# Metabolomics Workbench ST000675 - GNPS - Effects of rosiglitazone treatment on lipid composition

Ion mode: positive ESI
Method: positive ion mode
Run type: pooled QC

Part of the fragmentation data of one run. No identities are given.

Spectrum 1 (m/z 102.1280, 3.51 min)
strong (>30%): 60.0478 102.1298
medium (5-30%): 58.0689 60.0844
weak (<5%): 61.0693 74.1000 84.0865

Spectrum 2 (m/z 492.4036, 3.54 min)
strong (>30%): 102.1287 307.1040 363.1713 419.2365 475.2963
medium (5-30%): 251.0463 325.2132 363.1851 369.0084 411.0889 411.1032 457.1792 475.2015
weak (<5%): 100.1184 149.0173

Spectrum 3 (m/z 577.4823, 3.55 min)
strong (>30%): 559.4678 577.4828
medium (5-30%): 279.2349 391.3590 405.3628 435.3630 449.3680 459.3892 523.4577 532.2819 541.4725 542.4550 559.5007 560.4633 560.4889
weak (<5%): 207.2065 245.2223 265.2194 287.2543 431.3702 463.3843 541.4501

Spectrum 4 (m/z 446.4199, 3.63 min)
strong (>30%): 428.3593
medium (5-30%): 109.1032 133.0672 165.0931 205.1271 383.3605 411.3130 429.3663 430.0955
weak (<5%): 67.0575 137.0942 365.3459 401.3542

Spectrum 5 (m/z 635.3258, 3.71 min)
strong (>30%): 635.3287
medium (5-30%): 219.1753 279.1173 467.1346 523.1929 579.2750
weak (<5%): 163.1121 271.2089 467.1535 579.2480 618.1605

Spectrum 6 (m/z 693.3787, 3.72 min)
strong (>30%): 693.3755
medium (5-30%): 59.0623 633.1660

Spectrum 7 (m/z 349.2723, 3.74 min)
strong (>30%): 349.2718
medium (5-30%): 98.9883 254.8909 264.1295 286.8977 296.9103 331.9438
weak (<5%): 59.0671 98.9788 128.9498 289.0645 331.9656

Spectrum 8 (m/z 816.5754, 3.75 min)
strong (>30%): 816.5729
medium (5-30%): 184.0735 798.5532
weak (<5%): 124.9994 186.0864 676.4654 716.4904 780.5551 798.5939

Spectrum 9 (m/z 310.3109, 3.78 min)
strong (>30%): 310.3104
medium (5-30%): 293.1705 293.1978
weak (<5%): 67.0563 72.0821 88.1112 101.0541 149.0237 163.1183 209.1327 224.0717 225.1962 227.1648 237.1145 249.9974 250.2340 265.1830 268.1330 292.2438 293.2375

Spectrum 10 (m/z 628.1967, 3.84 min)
strong (>30%): 355.0702 371.1014 628.1940
medium (5-30%): 207.0321 223.0633 266.9986 281.0518 297.0815 341.0167 429.0891 445.1214 593.1600
weak (<5%): 73.0486 147.0637 149.0449 241.0748 265.0190 268.9788 389.1161 577.1226 611.1679

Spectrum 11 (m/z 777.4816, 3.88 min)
strong (>30%): 219.1729 648.3309 777.4766
medium (5-30%): 163.1117 179.1065 217.1536 346.1824 524.2734 630.2997 686.3937 704.3982 717.3853 742.4460
weak (<5%): 203.1371 468.2144 468.2328 470.2303 524.3051 564.3439 592.2978 630.3309 742.4711

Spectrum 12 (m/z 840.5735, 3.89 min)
strong (>30%): 840.5782
medium (5-30%): 184.0721 822.5714
weak (<5%): 185.0762 672.3389 778.3102 781.4456 782.5507 796.3250 796.3649 804.5828 837.8847

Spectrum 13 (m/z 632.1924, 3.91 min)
strong (>30%): 268.9990 357.0675 359.0658 373.0976 374.1006 375.1046 632.1948
medium (5-30%): 223.0651 224.0573 225.0645 266.9997 270.9815 343.0171 345.0110 356.0741 358.0631 358.0787 359.0826 372.0979 375.0864 431.1039 432.0817

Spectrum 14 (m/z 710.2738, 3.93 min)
strong (>30%): 537.0181 599.0366 615.0492 710.2652
medium (5-30%): 135.0648 197.0800 587.0353 599.0112 675.1213
weak (<5%): 100.1088 525.0222 599.0661

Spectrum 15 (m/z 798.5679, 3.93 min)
strong (>30%): 780.5521 798.5591
medium (5-30%): 149.0221 184.0735 391.2843
weak (<5%): 261.1550 279.1569 408.3098

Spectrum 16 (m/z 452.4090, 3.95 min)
strong (>30%): 417.3776 435.3850
medium (5-30%): 109.0988 133.0831 135.1097 149.0302 153.1233 174.1421 185.1228 221.1522 239.1473 263.2400 265.2561 271.9310 337.2813 365.2113 399.3594 399.3720 435.3298 435.3651
weak (<5%): 305.2555 327.2289

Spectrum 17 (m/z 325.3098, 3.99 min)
strong (>30%): 208.1653 308.2597
medium (5-30%): 180.1762 226.1719 265.1411 266.1497 280.1066 308.2708
weak (<5%): 124.1117

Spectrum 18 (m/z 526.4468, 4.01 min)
strong (>30%): 88.1116 341.0208 403.0293 415.0303 509.4659
medium (5-30%): 121.0987 413.2561

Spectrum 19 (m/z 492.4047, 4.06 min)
strong (>30%): 102.1298 363.1727 419.2374 475.2988 492.4097
medium (5-30%): 100.1152 251.0533 307.1119 391.2992
weak (<5%): 60.0839 101.1048 411.0880

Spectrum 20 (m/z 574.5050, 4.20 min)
strong (>30%): 437.4370 465.4352 539.4568 557.4731
medium (5-30%): 121.1032 199.1735 297.2816 335.3231 401.4051 419.4320 521.4399
weak (<5%): 57.0718 59.0625 97.1031 184.1361 247.2380 261.2640 265.2497 279.2292 325.3104 401.4278 473.3743

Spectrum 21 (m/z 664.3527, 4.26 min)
strong (>30%): 664.3537
medium (5-30%): 605.3274 619.2760 619.2993 619.3144

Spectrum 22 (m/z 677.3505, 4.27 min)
strong (>30%): 617.1811
medium (5-30%): 616.1796 677.3564
weak (<5%): 59.0604 557.1405 558.1470 558.1763 615.2347 617.2493

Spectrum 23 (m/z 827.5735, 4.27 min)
strong (>30%): 184.0732 827.5674
medium (5-30%): 244.9620 304.0109 436.3306 437.3477 739.3315 767.4490 767.4722 791.6025 809.5760
weak (<5%): 100.1151 767.4275 767.4963

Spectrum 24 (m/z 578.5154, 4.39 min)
strong (>30%): 543.4711 561.4829 578.5112
medium (5-30%): 279.2328 281.2423 405.3662 525.4645
weak (<5%): 117.0702 175.1455 177.1672 249.2482 261.2234 263.2346 305.1234 335.2959 349.3164 391.3596 435.3464 463.3770 560.4727 560.4971 561.4347

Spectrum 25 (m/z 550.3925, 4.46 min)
strong (>30%): 165.0905 550.3853
medium (5-30%): 205.1292 221.0839 429.3756 490.2467
weak (<5%): 133.0976 161.1021 318.1084

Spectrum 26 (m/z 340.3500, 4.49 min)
strong (>30%): 96.0903 213.1286 222.7901 222.9007 227.1804 249.2616
medium (5-30%): 69.0853 88.0764 97.1037 150.1391 249.8234 270.2809 305.2998 322.2146

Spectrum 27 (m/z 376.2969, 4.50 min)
strong (>30%): 256.9659 341.2339 341.2921 341.3109
medium (5-30%): 267.2602 269.1729 293.1663 293.1941 315.9559 315.9948 334.1895 359.3195

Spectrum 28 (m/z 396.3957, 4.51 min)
strong (>30%): 59.0639
medium (5-30%): 129.0889 229.9686 379.2972
weak (<5%): 379.1461

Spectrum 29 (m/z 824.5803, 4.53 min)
strong (>30%): 806.5697 824.5765
medium (5-30%): 184.0731
weak (<5%): 124.9983 185.0803 805.5629

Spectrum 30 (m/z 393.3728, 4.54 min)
strong (>30%): 149.0221 150.0258 151.0276 281.1594
medium (5-30%): 67.0556 109.1007 109.1093 112.9168 167.0313 168.0383 169.0415 279.1599
weak (<5%): 57.0761

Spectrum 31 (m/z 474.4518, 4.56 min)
strong (>30%): 418.1636
medium (5-30%): 147.0206 362.1004 417.1581
weak (<5%): 117.0102 147.1180 148.0229 148.1197 159.0201 165.0308 210.9933 211.9975 229.0018 287.0214 305.0323 306.0401 361.0977 362.1966 411.3797 418.2693

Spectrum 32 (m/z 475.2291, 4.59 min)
strong (>30%): 418.1639 419.1659 475.2234
medium (5-30%): 147.0209 148.1216 149.0188 223.0502 229.0017 230.9990 279.1160 305.0233 306.0441 307.0429 335.1857 361.0889 363.0789 363.1051 417.1627
weak (<5%): 148.0323 165.0291 225.0572 362.0846

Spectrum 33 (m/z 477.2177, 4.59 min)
strong (>30%): 335.1778 361.0974 417.1598
medium (5-30%): 213.1626 215.1425 223.0527 271.2057 279.1134 305.0356
weak (<5%): 57.0744 147.0169 147.1181 159.0816 193.0439 205.0407 231.1711 243.1723 269.1892 281.1299 287.0242 297.1256 477.2117

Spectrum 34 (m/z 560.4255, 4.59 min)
strong (>30%): 560.4266
medium (5-30%): 88.1138
weak (<5%): 88.1203

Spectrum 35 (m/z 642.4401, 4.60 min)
strong (>30%): 625.3227
medium (5-30%): 385.2974 505.3492 512.1935 513.1798 513.1995 568.2547 569.2723 625.4116
weak (<5%): 119.0877 216.1442 224.0578 225.0602 272.2018 281.1159 338.1833 454.1365 455.1284 456.1331 569.2413 569.2509 625.3810

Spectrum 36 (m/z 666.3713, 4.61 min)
strong (>30%): 621.3103 666.3681
medium (5-30%): 509.1851 565.2465
weak (<5%): 223.0480 271.2045 279.1149 335.1780 433.1566 453.1236

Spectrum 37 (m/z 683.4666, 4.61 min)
strong (>30%): 623.3183
medium (5-30%): 510.1893 511.1922 566.2529 567.2535 622.3133 624.4446
weak (<5%): 223.0492 271.2018 272.2104 279.1115 280.1191 335.1812 336.1838 337.1880 453.1174 454.1379 455.1372 500.4452 565.2477 621.3062 624.3240

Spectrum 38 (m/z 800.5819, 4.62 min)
strong (>30%): 782.5681 800.5759
medium (5-30%): 184.0737
weak (<5%): 185.0758 780.5458 781.5437

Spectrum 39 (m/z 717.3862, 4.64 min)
strong (>30%): 97.0765 717.3820
medium (5-30%): 184.0692

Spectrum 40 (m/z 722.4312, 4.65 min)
strong (>30%): 621.3124 722.4260
medium (5-30%): 102.1288 509.1870 565.2499
weak (<5%): 101.1088 279.1144 335.1775 433.1561 453.1224

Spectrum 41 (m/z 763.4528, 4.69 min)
strong (>30%): 143.1551 703.3029 763.4478
medium (5-30%): 143.1182 643.2936 722.2632
weak (<5%): 84.0819 101.1047 141.1049 184.0780 356.0749 505.0790 509.1887 621.3248 622.3193 643.2551 643.2730 719.3175

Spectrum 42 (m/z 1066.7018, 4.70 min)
strong (>30%): 429.3757 1049.6788 1066.7025
medium (5-30%): 165.0913
weak (<5%): 179.1032 446.4012 621.3288

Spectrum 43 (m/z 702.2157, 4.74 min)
strong (>30%): 341.0201 355.0721 371.1033 429.0910 445.1218 702.2156
medium (5-30%): 207.0332 223.0648 267.0005 281.0526 297.0843 667.1795
weak (<5%): 73.0496 147.0662 149.0459 221.0856 315.0949 463.1341 503.1091 519.1417 651.1475 685.1931

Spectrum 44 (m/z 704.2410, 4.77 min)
strong (>30%): 281.0516 341.0180 343.0171 355.0704 356.0726 357.0692 371.1018 372.1024 373.1006 429.0890 431.0881 445.1192 447.1183 669.1755
medium (5-30%): 223.0655 266.9998 268.9970 283.0483 297.0842 342.0171 430.0910 446.1191

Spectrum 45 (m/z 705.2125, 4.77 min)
strong (>30%): 705.2132
medium (5-30%): 268.9987 281.0569 283.0481 341.0175 342.0211 343.0219 355.0704 356.0703 357.0692 358.0671 371.1039 372.1028 373.0999 374.0977 430.0886 431.0819 432.0877 446.1196 447.1172 448.1211 670.1746

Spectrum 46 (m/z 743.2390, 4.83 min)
strong (>30%): 743.2430
medium (5-30%): 59.0635 123.0937
weak (<5%): 59.0730 575.1492 595.1622 618.9451

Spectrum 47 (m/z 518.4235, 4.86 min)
strong (>30%): 100.1134 458.2864 518.4249
medium (5-30%): 83.0876 432.3153 459.2398 488.0555

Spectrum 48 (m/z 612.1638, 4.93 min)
strong (>30%): 223.0655 281.0508 297.0839 355.0743
medium (5-30%): 207.0344 266.9927 267.0056 299.0600 371.0984 371.1193 595.1450 595.4738 612.1573
weak (<5%): 73.0478 265.0294 296.1381 373.0741 432.3872 595.1208

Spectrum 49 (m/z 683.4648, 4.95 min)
strong (>30%): 683.4633
medium (5-30%): 623.3151 666.3284
weak (<5%): 58.8875 59.0638 59.0740 223.0570 281.0537 282.0443 504.1179 563.2762 567.2643 623.2874 623.4072 624.4824 638.3349

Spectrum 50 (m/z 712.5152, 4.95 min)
strong (>30%): 88.1146 184.0712 661.1938
medium (5-30%): 503.1186

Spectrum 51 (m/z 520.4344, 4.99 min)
strong (>30%): 88.1146 184.0820 503.3007
medium (5-30%): 89.0618 102.1239 377.0895 437.2692 503.3300

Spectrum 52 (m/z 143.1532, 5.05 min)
strong (>30%): 143.1546
medium (5-30%): 59.0643 101.1103 102.0939
weak (<5%): 60.0535 83.0447 84.0825 125.1005

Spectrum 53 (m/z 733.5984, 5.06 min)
strong (>30%): 184.0728 675.5441
medium (5-30%): 733.5907
weak (<5%): 282.2792 657.5450

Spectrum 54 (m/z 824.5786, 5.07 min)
strong (>30%): 824.5741
medium (5-30%): 184.0753 641.5115 765.5035 806.5732
weak (<5%): 601.5056 601.5461 617.4024 765.4697 765.5322 806.6063

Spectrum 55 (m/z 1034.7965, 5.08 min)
strong (>30%): 697.5240 1034.7980
medium (5-30%): 514.4554 638.4438
weak (<5%): 414.2636 643.2990

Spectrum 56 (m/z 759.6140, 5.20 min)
strong (>30%): 701.5617
medium (5-30%): 184.0736 759.6145

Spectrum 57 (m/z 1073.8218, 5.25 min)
strong (>30%): 723.5438 1073.8191
medium (5-30%): 540.4747 664.4703 724.5474
weak (<5%): 723.6274

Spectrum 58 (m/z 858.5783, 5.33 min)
strong (>30%): 858.5748
medium (5-30%): 800.5298
weak (<5%): 59.0643 184.0755 283.0179 576.5056 593.4434 616.5034 617.4613 723.5439 729.3424 741.4565 776.5247 785.3862 785.4179 798.4362 798.5123 800.5801 828.4893 841.4467 841.4703 855.8591

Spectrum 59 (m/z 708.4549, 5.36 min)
strong (>30%): 88.1131 708.4612
medium (5-30%): 259.2130 506.4920 621.3246 621.3486 691.3488
weak (<5%): 567.4301 649.4938

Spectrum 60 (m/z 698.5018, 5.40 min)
strong (>30%): 653.4374 698.5035
medium (5-30%): 119.0863 638.1634
weak (<5%): 653.4912

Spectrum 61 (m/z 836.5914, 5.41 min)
strong (>30%): 184.0741 778.5419 818.6035
medium (5-30%): 165.0923 429.3716 446.3883 494.5049 576.5098 593.4466 778.5861 792.5031 805.5088 836.5832
weak (<5%): 575.5060 777.4175

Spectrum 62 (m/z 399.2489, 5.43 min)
strong (>30%): 199.0768 256.9635 299.1624 399.2473
medium (5-30%): 299.1792 338.9697 338.9770
weak (<5%): 59.0618

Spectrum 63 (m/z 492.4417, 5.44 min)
strong (>30%): 429.3781 492.4395
medium (5-30%): 165.0927 307.1076 363.1758 419.2412 447.3583 475.2881
weak (<5%): 102.1294 201.1303 251.0465 307.1945 383.0244 429.4084 475.1899
